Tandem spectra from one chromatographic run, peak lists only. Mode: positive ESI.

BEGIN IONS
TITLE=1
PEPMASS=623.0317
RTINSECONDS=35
623.0319 100
540.0054 61
477.9942 19
558.0170 15
541.0062 15
395.9624 7
478.9917 7
456.0004 6
413.9747 6
415.9716 5
END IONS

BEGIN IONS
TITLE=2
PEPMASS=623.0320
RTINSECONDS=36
623.0307 100
540.0067 88
558.0109 25
541.0044 17
413.9767 15
455.9877 15
477.9890 15
289.9439 13
393.9735 13
475.9855 11
331.9489 10
353.9569 8
476.9981 8
204.9770 7
END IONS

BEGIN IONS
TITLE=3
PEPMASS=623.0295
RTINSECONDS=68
623.0324 100
540.0057 74
477.9883 32
558.0196 23
393.9729 16
413.9785 14
475.9911 14
395.9635 8
353.9525 7
331.9525 6
455.9822 6
351.9564 6
415.9672 5
541.0195 5
309.9489 5
559.0129 5
356.9469 4
461.7983 4
END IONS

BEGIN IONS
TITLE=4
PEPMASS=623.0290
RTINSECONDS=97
623.0333 100
540.0053 65
558.0195 28
475.9917 24
477.9876 24
393.9763 20
455.9930 16
413.9749 14
269.9379 12
331.9521 10
541.0099 7
478.9814 7
351.9714 7
415.9697 6
289.9323 6
288.9382 6
336.9409 5
349.9737 5
END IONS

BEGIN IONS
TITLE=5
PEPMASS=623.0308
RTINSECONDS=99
540.0018 100
623.0327 96
558.0157 46
477.9883 43
393.9727 33
455.9863 26
475.9884 17
331.9543 15
541.0132 14
413.9824 12
289.9391 11
415.9727 10
478.9976 8
353.9540 8
352.9388 8
373.9680 8
457.9852 7
289.9669 5
END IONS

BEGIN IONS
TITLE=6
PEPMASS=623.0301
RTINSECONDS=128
623.0289 100
540.0057 72
558.0157 32
393.9701 28
477.9845 26
475.9940 23
455.9845 19
413.9716 15
415.9703 11
391.9683 8
541.0015 7
327.9609 6
331.9484 6
477.8734 6
353.9536 6
291.9350 6
560.0043 5
478.9846 5
END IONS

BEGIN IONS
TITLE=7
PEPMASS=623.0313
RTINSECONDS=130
623.0338 100
540.0029 93
477.9908 39
455.9828 34
558.0195 26
413.9770 24
393.9688 18
541.0050 17
415.9704 16
289.9454 14
475.9973 14
559.0215 13
371.9740 10
287.9452 9
478.9783 9
248.9051 8
351.9627 8
254.9253 7
END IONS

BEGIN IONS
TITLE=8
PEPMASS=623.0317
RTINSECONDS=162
623.0377 100
540.0039 61
558.0172 30
415.9719 27
477.9860 22
455.9899 22
541.0046 20
475.9901 17
413.9846 16
331.9467 8
352.9433 7
416.9536 7
393.9602 6
411.9834 6
517.9955 6
496.0004 5
353.9519 5
269.9390 5
END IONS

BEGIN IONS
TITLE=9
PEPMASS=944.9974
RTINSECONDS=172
944.9930 100
495.3765 44
792.5577 32
181.0824 32
506.1967 24
745.7139 24
914.6821 22
825.4896 21
815.6641 20
764.8868 19
END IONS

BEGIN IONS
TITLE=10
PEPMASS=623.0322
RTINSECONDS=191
623.0312 100
540.0059 73
477.9883 18
331.9474 16
558.0176 14
475.9954 9
393.9695 9
289.9349 8
186.9643 7
413.9795 7
520.3917 6
456.9776 6
338.9176 6
458.0190 5
561.0244 5
125.9942 5
135.0745 5
99.9970 5
END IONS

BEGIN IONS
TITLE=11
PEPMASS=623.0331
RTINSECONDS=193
623.0289 100
540.0043 76
477.9887 18
558.0121 16
475.9931 14
413.9804 12
455.9820 11
267.9444 11
415.9674 11
456.0076 10
411.9840 10
541.0033 8
519.3633 7
291.9376 6
287.9443 6
393.9640 6
183.9589 6
331.9555 5
END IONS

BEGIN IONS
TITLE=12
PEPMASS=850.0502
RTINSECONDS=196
807.9990 100
809.0021 11
247.1153 8
807.0269 7
714.2839 6
760.6253 6
301.0847 6
622.0219 6
730.8548 6
602.8099 6
808.5294 6
544.2805 5
810.0303 5
767.7136 5
END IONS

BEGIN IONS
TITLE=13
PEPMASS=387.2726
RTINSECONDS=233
205.1311 100
178.1206 40
206.1328 10
206.1759 5
254.0071 4
223.9843 4
179.1212 4
308.0027 4
98.9731 4
361.2659 4
195.9837 4
206.2008 3
345.9967 3
180.1210 3
324.9045 3
123.1139 3
210.9999 3
252.9484 3
END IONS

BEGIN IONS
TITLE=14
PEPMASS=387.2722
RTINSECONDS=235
205.1303 100
178.1196 26
206.1345 13
END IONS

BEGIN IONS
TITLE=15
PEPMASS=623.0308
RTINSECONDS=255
623.0349 100
540.0073 83
558.0138 31
477.9887 29
475.9889 22
393.9683 17
413.9743 17
351.9616 15
559.0223 13
541.0037 12
415.9738 10
602.0211 10
125.9870 9
289.9402 9
333.9522 9
331.9518 9
227.9131 8
456.9895 8
END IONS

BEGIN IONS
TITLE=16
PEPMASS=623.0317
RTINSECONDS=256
540.0033 100
623.0319 86
558.0146 44
413.9723 34
477.9877 27
475.9950 22
331.9450 13
393.9672 13
540.0590 11
415.9660 11
457.9820 10
479.0132 9
333.9597 9
455.9844 9
351.9641 9
354.9328 7
164.9628 7
411.2124 6
END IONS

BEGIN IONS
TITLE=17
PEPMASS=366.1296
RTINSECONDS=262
160.0416 100
106.0657 64
201.0657 43
114.0374 38
259.0719 37
333.0875 34
173.0696 27
213.0656 18
178.0853 17
241.0609 11
146.0597 10
163.0880 10
287.0853 9
91.0555 9
217.0667 9
200.0375 8
187.0521 8
216.0797 8
END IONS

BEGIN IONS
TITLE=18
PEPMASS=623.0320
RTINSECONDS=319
623.0305 100
540.0019 90
558.0170 61
331.9557 29
475.9959 28
393.9717 25
477.9796 20
413.9783 18
541.0052 15
478.9753 14
290.9265 14
415.9585 13
289.9436 13
475.9522 12
269.9921 11
373.9703 11
91.0713 10
364.3839 10
END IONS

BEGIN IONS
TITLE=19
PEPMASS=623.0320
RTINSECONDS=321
623.0310 100
540.0020 61
558.0135 40
477.9945 22
475.9927 21
415.9794 19
455.9855 16
476.9957 16
351.9574 15
541.0059 14
393.9675 13
495.9881 11
478.9812 9
413.9743 8
373.9677 8
396.9594 7
347.9851 7
381.3809 6
END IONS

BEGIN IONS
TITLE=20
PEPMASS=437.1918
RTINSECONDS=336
437.1948 100
344.7921 11
263.9160 10
330.7957 10
165.0640 9
191.8802 9
310.8262 9
251.0881 8
340.1564 8
198.9650 8
255.0567 8
287.9092 7
263.0095 7
227.0310 7
426.4290 7
284.9577 6
281.1336 6
335.1692 6
END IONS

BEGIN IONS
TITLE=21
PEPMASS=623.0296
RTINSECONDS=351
623.0302 100
540.0088 74
558.0129 53
477.9847 40
331.9543 25
393.9662 24
415.9695 17
333.9550 16
455.9886 12
541.0070 11
289.9434 11
292.9215 10
475.9937 9
269.9267 9
290.9247 8
360.0561 8
201.1104 8
371.9648 8
END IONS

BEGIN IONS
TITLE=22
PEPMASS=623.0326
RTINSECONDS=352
623.0284 100
540.0067 68
477.9869 48
558.0140 30
455.9987 24
540.0940 16
331.9520 15
475.9927 15
413.9771 14
268.9176 10
115.9589 10
311.9662 10
437.3073 10
125.9926 9
256.1107 9
437.2066 9
456.8679 9
353.0353 8
END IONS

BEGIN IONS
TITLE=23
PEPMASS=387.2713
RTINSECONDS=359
387.2711 100
165.0951 12
273.1682 10
233.1903 8
247.9496 7
324.8784 7
239.0322 6
233.0184 6
115.9606 6
203.1015 6
146.0270 6
209.1447 6
306.8955 5
198.9158 5
343.2498 5
276.8545 5
265.2126 5
327.0913 5
END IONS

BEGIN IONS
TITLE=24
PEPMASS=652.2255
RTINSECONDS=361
337.1050 100
437.1879 17
338.1068 17
438.2243 7
471.8997 7
438.1914 6
426.7827 6
420.1245 6
441.8922 6
568.9525 5
493.2686 5
584.8256 5
324.9862 5
151.9791 5
552.1561 4
534.2625 4
536.9761 4
493.7734 4
END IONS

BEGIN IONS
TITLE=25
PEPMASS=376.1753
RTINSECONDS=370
149.0603 100
105.0340 39
131.9765 12
150.0652 11
106.0370 9
171.1176 9
191.9809 8
138.0380 8
323.8113 8
146.9713 7
262.0810 7
293.1590 7
246.8199 7
133.1032 7
355.0832 7
152.1372 7
209.9130 6
117.0675 6
END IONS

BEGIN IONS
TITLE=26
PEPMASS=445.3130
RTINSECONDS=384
445.3101 100
215.0197 10
149.1264 9
377.3526 9
157.0596 9
412.0815 9
207.9287 8
216.0240 8
263.8344 7
227.1444 7
361.2526 7
326.9344 7
387.0641 7
408.1259 7
81.0688 6
371.8037 6
373.8481 6
407.0625 6
END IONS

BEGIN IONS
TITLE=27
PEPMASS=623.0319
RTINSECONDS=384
623.0292 100
540.0099 67
477.9894 34
337.1037 32
415.9777 28
558.0136 24
475.9893 21
393.9731 18
455.9854 14
457.9987 13
307.2265 12
435.9817 11
183.9570 10
254.9380 9
442.1441 9
169.1040 8
271.0404 8
413.9740 8
END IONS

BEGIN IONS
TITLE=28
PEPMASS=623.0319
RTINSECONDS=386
623.0386 100
540.0077 80
477.9911 33
558.0213 23
559.0217 18
455.9746 15
291.9504 15
269.9290 15
337.1055 11
472.1714 11
477.3878 11
436.8288 11
148.9710 10
415.9695 10
488.8755 10
456.0127 9
475.9767 9
558.3033 9
END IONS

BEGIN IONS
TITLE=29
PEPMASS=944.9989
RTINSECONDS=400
944.9867 100
344.2335 55
524.2920 38
135.0511 36
876.3351 31
277.1588 31
776.3138 30
862.7187 30
528.5472 27
773.8740 27
730.4223 25
921.9833 24
676.7015 24
525.3138 22
838.4861 21
529.0883 21
758.9138 21
932.3845 20
END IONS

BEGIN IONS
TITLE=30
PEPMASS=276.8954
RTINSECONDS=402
224.1273 100
195.0850 11
95.0887 7
154.9441 7
191.1012 6
275.1503 6
136.1095 5
111.0780 5
216.9621 5
129.9949 5
178.1228 5
144.8680 5
150.0947 5
194.8748 5
251.1492 5
119.0981 4
114.9620 4
163.0251 4
END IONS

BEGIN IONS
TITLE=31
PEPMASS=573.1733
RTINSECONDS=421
573.1757 100
233.0735 11
365.1380 8
184.0767 8
435.0772 8
140.0700 7
149.1277 7
415.4688 7
421.0619 7
360.2849 6
461.4677 6
272.8203 6
396.7583 6
236.9537 5
445.2608 5
470.8168 5
554.6725 5
171.1177 5
END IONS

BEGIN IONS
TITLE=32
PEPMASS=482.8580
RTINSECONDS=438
341.3080 100
342.3076 31
267.2686 14
117.0904 13
313.2770 11
398.2169 11
376.0259 10
447.2780 10
87.0444 10
283.2585 10
230.0582 10
345.1221 10
463.1951 9
269.1400 9
476.9402 8
238.2680 8
421.8105 8
97.0628 7
END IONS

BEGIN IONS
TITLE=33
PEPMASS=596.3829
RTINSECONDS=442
596.3863 100
104.1054 7
411.7747 6
260.1617 5
319.1677 5
535.2918 5
245.0928 4
295.0228 4
380.2764 4
116.9564 4
323.1688 4
422.1935 4
551.2967 4
302.1570 4
233.0887 3
311.2252 3
282.1400 3
185.0749 3
END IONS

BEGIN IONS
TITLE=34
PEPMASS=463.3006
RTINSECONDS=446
463.2993 100
256.0055 17
239.9093 10
265.1194 10
403.2440 9
422.7138 9
193.1056 9
254.0013 9
187.0402 9
255.1019 8
157.1037 8
312.3296 8
147.9414 8
320.8449 8
121.1010 8
255.1357 8
273.1625 8
259.2451 8
END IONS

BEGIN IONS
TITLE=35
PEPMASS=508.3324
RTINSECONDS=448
508.3348 100
447.2990 85
198.0505 77
258.9144 73
376.7900 72
152.0384 68
313.9521 61
387.2391 60
127.0401 59
433.7089 58
384.7266 56
419.7181 56
293.1844 55
327.1908 55
355.0680 55
421.2417 55
202.9646 53
260.1564 52
END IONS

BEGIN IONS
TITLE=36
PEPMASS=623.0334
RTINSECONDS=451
540.0070 100
623.0305 99
191.1062 50
251.1259 50
475.9898 33
477.9827 29
351.9533 26
541.0015 19
558.0082 19
291.0980 18
413.9677 16
192.1067 15
360.9282 15
580.8022 14
620.4379 14
269.9504 14
104.1122 13
144.0686 13
END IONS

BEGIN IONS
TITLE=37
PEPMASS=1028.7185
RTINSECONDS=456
1028.7153 100
520.5140 32
175.1452 19
1026.0854 15
809.8682 15
956.6262 15
521.5083 14
149.9830 14
911.0194 13
693.9161 13
819.4251 13
714.2566 12
497.0496 12
637.5854 12
761.9576 12
285.0786 11
350.2513 11
781.7422 11
END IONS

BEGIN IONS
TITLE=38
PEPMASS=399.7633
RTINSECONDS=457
256.0015 100
184.0727 68
264.2667 50
214.9377 36
257.0074 29
237.9934 24
274.0173 18
370.2433 17
196.9265 16
379.2440 15
283.2632 14
318.3357 12
189.0508 12
240.0048 11
339.2184 11
397.2221 11
110.1065 10
123.1181 10
END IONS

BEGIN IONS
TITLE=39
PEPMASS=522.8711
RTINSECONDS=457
341.2994 100
175.1326 90
233.1757 81
389.2468 81
447.2977 61
521.2612 41
313.2061 40
157.1207 37
197.1127 36
506.3398 34
520.2825 34
117.0909 32
521.3384 28
505.3261 27
469.2549 26
173.0181 25
375.1478 25
390.2675 25
END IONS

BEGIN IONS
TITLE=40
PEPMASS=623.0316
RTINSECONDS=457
623.0295 100
540.0082 72
475.9998 46
290.9490 29
455.9905 29
477.9901 23
289.9392 20
558.0206 20
565.3067 19
204.0872 19
264.2669 19
559.0259 18
207.0558 16
298.0841 16
332.9374 16
263.0336 15
466.4210 14
287.9496 14
END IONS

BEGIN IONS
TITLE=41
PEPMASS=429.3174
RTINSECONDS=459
429.3189 100
256.0043 10
325.3276 10
326.1052 9
151.0175 9
216.9874 9
141.0883 9
146.0207 9
264.2809 8
283.1015 8
181.0860 8
311.2939 8
329.1969 7
304.8935 7
187.0621 7
284.0891 7
246.8868 7
179.1331 6
END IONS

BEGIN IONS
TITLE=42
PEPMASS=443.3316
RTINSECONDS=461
165.0885 100
443.3358 42
181.1194 33
325.2333 11
167.1060 8
297.2037 7
313.1086 4
369.7516 4
166.0901 4
276.0140 4
159.9683 4
391.7335 4
307.1718 4
269.1409 3
211.1263 3
227.0362 3
311.0586 3
232.9497 3
END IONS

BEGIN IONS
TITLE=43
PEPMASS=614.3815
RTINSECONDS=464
264.2695 100
138.0561 43
204.0859 35
520.5129 33
521.5142 22
597.4601 15
504.5269 15
168.0696 13
366.1331 12
415.2562 11
502.4966 11
205.0949 10
175.0990 10
536.6683 10
515.1653 10
580.3015 10
565.4578 9
139.0565 8
END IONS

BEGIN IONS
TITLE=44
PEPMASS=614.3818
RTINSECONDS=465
264.2661 100
204.0843 68
138.0533 62
186.0774 46
520.5073 45
168.0638 39
502.4992 26
177.1098 21
366.1334 20
126.0552 17
490.4938 16
521.5128 16
133.0875 15
522.5201 15
89.0599 14
84.0468 14
555.3851 13
337.1111 13
END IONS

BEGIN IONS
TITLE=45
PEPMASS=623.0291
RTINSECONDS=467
540.0049 100
623.0326 96
393.9768 36
477.9920 35
475.9887 27
264.2657 25
353.9676 25
541.0269 23
187.9127 21
289.9450 20
331.9629 20
558.0176 20
409.0209 18
256.0281 18
413.9858 18
179.0655 18
339.7497 17
541.0046 17
END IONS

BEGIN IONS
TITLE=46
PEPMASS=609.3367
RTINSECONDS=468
609.3358 100
222.0231 7
184.0735 7
521.8125 5
368.2324 5
408.9114 5
292.9340 5
552.8218 5
508.7668 5
424.2102 5
150.1341 4
403.8921 4
365.1432 4
428.9549 4
264.2730 4
341.0195 4
427.2003 4
207.1393 4
END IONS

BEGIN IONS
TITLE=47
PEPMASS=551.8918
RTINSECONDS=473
549.3226 100
175.1322 90
505.3314 81
526.9938 51
389.2549 50
447.2924 50
117.0900 48
330.1453 45
186.1206 43
448.2946 35
385.2088 33
115.0748 32
234.1630 29
329.1565 28
291.2142 27
133.9708 26
158.1214 26
255.1604 24
END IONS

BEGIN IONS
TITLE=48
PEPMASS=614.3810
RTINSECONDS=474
204.0860 100
138.0558 96
520.5075 88
264.2674 68
168.0642 59
186.0739 56
366.1353 47
265.2744 27
282.2771 24
521.5098 14
503.4989 11
144.0649 11
502.4905 11
205.0920 10
367.1402 9
490.4976 9
415.2493 9
139.0571 8
END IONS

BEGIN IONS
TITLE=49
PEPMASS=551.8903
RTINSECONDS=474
117.0899 100
549.3257 74
389.2487 69
447.2910 69
505.3404 57
233.1745 50
313.2050 32
390.2676 32
527.4893 30
115.0753 29
175.1340 26
367.2726 22
526.9865 21
371.2410 21
401.0826 21
546.3600 20
431.4275 18
550.3120 18
END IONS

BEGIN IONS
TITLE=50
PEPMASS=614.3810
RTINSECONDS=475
264.2675 100
138.0547 100
520.5086 52
168.0650 47
186.0773 35
204.0870 35
265.2703 30
502.4959 25
282.2741 21
366.1387 21
521.5133 18
169.0686 14
144.0650 12
504.5065 12
126.0547 11
503.4977 11
490.4980 7
104.1068 6
END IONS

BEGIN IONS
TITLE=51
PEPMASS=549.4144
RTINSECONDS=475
175.1304 100
233.1749 67
157.1219 58
447.2852 54
389.2537 51
313.1981 51
394.4089 50
117.0925 48
331.2067 38
505.3344 38
461.2664 37
115.0773 34
376.3913 26
235.1378 26
436.2260 25
530.0049 24
451.7863 24
528.4926 24
END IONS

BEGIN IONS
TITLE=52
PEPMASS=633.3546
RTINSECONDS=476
633.3522 100
366.1408 33
404.0955 25
278.1756 24
508.8353 23
574.3266 21
598.6879 21
365.1017 20
339.9542 20
605.2882 19
177.1090 19
542.2991 19
138.0535 18
431.2249 17
380.2452 17
151.9840 16
548.6339 16
577.0304 16
END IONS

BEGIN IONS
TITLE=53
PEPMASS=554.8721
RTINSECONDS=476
554.8718 100
447.2958 16
553.3063 16
470.4108 13
309.1526 13
383.0729 13
448.2956 13
254.9101 12
331.2166 12
157.1024 12
406.8382 11
260.1685 11
512.0596 11
413.0800 11
242.1519 11
464.8593 10
422.0893 10
454.7445 10
END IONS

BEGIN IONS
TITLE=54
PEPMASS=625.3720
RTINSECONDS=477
622.0291 100
623.0316 35
264.2685 29
204.0838 8
616.3658 8
388.1047 7
502.4864 7
471.5224 6
617.3860 6
357.0967 6
537.7131 5
520.5066 5
550.1008 5
542.7923 5
430.3255 5
494.3103 5
524.6476 5
498.6056 5
END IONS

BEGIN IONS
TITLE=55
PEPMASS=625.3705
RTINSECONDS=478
622.0266 100
623.0372 36
264.2660 35
353.2823 5
265.2726 5
617.3798 5
135.1470 5
282.2862 5
616.3684 5
320.9962 5
380.2042 4
623.5322 4
320.1855 4
406.4698 4
540.0052 4
257.2754 4
440.2072 4
193.1700 4
END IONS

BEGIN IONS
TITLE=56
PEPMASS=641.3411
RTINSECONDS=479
420.0568 100
366.1369 72
264.2683 65
138.0545 47
379.0335 45
520.5058 41
168.0664 39
639.3356 26
367.1451 23
276.0140 23
204.0861 18
282.2780 18
418.0614 16
186.0774 16
276.9973 15
502.4957 14
318.0285 13
258.0036 13
END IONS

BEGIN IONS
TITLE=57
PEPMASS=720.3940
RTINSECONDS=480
720.3920 100
184.0739 82
660.3749 32
185.0743 16
286.1835 12
585.4300 10
115.0585 10
346.1965 10
348.2053 8
106.0775 8
548.7510 8
242.1887 7
470.9036 7
589.3389 7
546.3365 7
490.5633 7
283.1544 7
665.2358 7
END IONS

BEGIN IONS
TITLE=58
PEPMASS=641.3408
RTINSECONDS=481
420.0558 100
264.2670 78
366.1410 63
138.0542 59
168.0643 53
379.0317 34
520.5095 33
276.0163 25
265.2688 23
421.0633 23
282.2798 21
258.0023 20
204.0841 19
521.5133 16
639.3340 15
318.0238 15
186.0748 14
277.0009 12
END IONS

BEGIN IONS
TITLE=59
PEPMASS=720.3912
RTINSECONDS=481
720.3872 100
184.0730 70
660.3654 25
185.0786 16
600.3556 15
286.1859 14
346.2098 10
365.2247 10
264.2697 9
237.1340 9
661.3850 8
421.2016 8
413.2178 8
535.8812 8
187.0498 7
143.0807 7
538.1555 7
466.2393 7
END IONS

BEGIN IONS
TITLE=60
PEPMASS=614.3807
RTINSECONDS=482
264.2686 100
138.0550 92
168.0658 58
520.5082 58
204.0860 49
502.4976 31
265.2714 27
186.0756 25
366.1385 22
521.5083 19
139.0581 16
282.2831 13
126.0540 12
144.0656 12
504.5098 11
503.5002 9
522.5162 7
490.4934 6
END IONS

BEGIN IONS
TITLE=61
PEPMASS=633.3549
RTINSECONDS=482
633.3492 100
138.0521 27
168.0618 15
366.1411 15
321.0499 13
380.2162 12
552.3262 10
377.2279 10
561.2533 9
273.1743 9
542.3006 8
261.1727 8
355.0839 8
279.0357 8
321.2068 7
200.0383 7
279.1197 7
520.5125 7
END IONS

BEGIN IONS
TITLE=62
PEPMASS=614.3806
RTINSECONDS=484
264.2683 100
138.0545 79
168.0660 71
520.5054 63
204.0873 45
366.1392 30
186.0747 25
502.4961 23
521.5125 22
265.2714 20
282.2780 13
139.0577 11
503.4998 9
252.2676 8
126.0547 8
490.4961 8
144.0662 6
205.0909 5
END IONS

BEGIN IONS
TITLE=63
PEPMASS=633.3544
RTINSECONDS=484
633.3542 100
168.0624 28
366.1374 20
138.0546 19
279.0381 18
625.3660 15
381.2031 13
542.3065 12
204.0857 11
380.2611 10
573.3016 10
321.0454 10
491.3107 9
346.8378 9
450.6856 9
570.1066 9
491.4022 8
379.2768 8
END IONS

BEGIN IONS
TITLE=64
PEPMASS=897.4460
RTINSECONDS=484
897.4420 100
770.2800 13
673.2319 12
895.4227 11
258.0102 11
147.0767 11
696.6006 10
435.8397 9
741.9638 9
601.1266 8
396.2895 8
343.1800 8
623.1400 8
537.2768 8
715.9689 8
696.3858 8
829.7127 8
668.3010 8
END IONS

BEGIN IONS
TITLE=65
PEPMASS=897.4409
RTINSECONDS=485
897.4393 100
893.5002 20
420.0550 18
165.0554 12
457.3016 12
520.2740 11
894.5037 11
707.8218 11
254.1989 11
662.3524 10
738.8055 10
429.2122 9
742.9156 9
796.7274 9
503.4938 9
239.9947 8
895.4243 8
894.4564 8
END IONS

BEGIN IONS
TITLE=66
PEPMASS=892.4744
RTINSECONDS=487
204.0857 100
366.1381 55
211.1481 51
264.2710 50
687.2903 45
889.4453 44
522.0905 43
541.2857 39
169.0818 38
697.2937 38
550.6157 38
643.2826 37
654.2781 37
470.2014 36
577.1098 36
708.5450 36
527.4111 35
821.6411 35
END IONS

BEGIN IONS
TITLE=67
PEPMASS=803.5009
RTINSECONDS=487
537.2737 100
312.2007 92
184.0721 90
538.2744 66
519.2635 64
552.2750 56
498.2422 48
432.2375 34
450.2450 33
266.1838 32
520.2689 30
372.2148 29
313.1946 29
139.0558 27
538.3145 27
717.0695 27
326.2054 26
645.3147 26
END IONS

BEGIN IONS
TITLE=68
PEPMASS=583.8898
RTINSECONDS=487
583.8975 100
389.2589 42
117.0909 39
233.1691 36
313.1934 22
151.0783 18
126.0591 18
539.1015 18
331.2045 15
380.2918 15
285.1252 15
115.0772 14
287.1923 14
244.1584 14
318.3130 14
499.6630 14
161.1314 14
120.0816 13
END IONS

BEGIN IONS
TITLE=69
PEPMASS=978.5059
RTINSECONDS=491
978.5045 100
184.0731 28
366.1370 26
204.0862 21
731.2542 11
713.9381 11
785.3667 11
317.0345 10
682.2766 10
372.2671 10
210.1524 10
424.2446 10
520.5082 10
725.3550 10
790.7773 10
839.7062 10
922.0061 10
725.6404 9
END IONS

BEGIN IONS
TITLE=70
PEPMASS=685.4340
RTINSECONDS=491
685.4346 100
184.0711 20
257.2256 14
282.2776 13
589.4290 12
442.7616 11
204.0970 9
683.4332 9
264.2688 9
138.0539 9
520.5062 9
553.3444 8
253.1192 8
469.0370 8
211.0962 8
571.3489 8
380.2293 7
590.9883 7
END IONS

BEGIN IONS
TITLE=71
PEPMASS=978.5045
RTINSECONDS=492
978.4977 100
366.1425 41
731.2684 14
168.0630 12
361.2884 12
807.3554 12
716.2506 11
541.3463 10
484.2691 10
918.5076 10
422.3101 10
536.2543 9
919.5050 9
958.2090 9
841.0298 9
633.6199 9
763.8281 9
782.0980 9
END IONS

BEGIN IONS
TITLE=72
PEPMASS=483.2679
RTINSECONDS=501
483.2719 100
247.0025 13
180.1397 10
240.1329 10
313.2687 10
139.0711 9
178.1249 9
184.0711 8
203.1854 8
320.9357 8
107.0875 8
227.1269 8
481.5568 7
237.9915 7
345.7699 7
173.1329 7
183.9937 7
241.1950 7
END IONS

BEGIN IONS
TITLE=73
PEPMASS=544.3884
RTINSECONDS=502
313.2720 100
537.2718 59
314.2778 29
184.0719 21
538.2695 17
379.2482 16
388.2520 16
264.2673 13
519.2566 13
379.7530 11
380.2477 10
460.1976 9
461.1884 9
511.2542 8
370.2457 7
255.9998 7
536.2597 6
257.2549 6
END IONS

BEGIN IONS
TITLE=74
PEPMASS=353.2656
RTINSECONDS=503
184.0724 100
264.2683 42
124.9984 35
98.9841 13
185.0797 9
95.0598 7
116.0615 7
212.9816 7
265.2780 6
86.0939 6
236.8756 6
184.1636 6
141.0955 5
95.0847 5
208.2018 5
96.0821 5
221.1267 5
296.1866 5
END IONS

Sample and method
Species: Homo sapiens
Mass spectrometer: maXis
Study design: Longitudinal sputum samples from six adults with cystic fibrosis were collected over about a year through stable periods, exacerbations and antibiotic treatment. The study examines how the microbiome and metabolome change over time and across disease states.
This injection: extract: ethyl acetate and methanol; method: Bruker maXis Impact II, C18 reversed-phase LC-MS/MS; clinical group: cystic fibrosis; material: sputum
Study: Longitudinal CF Sputum Samples
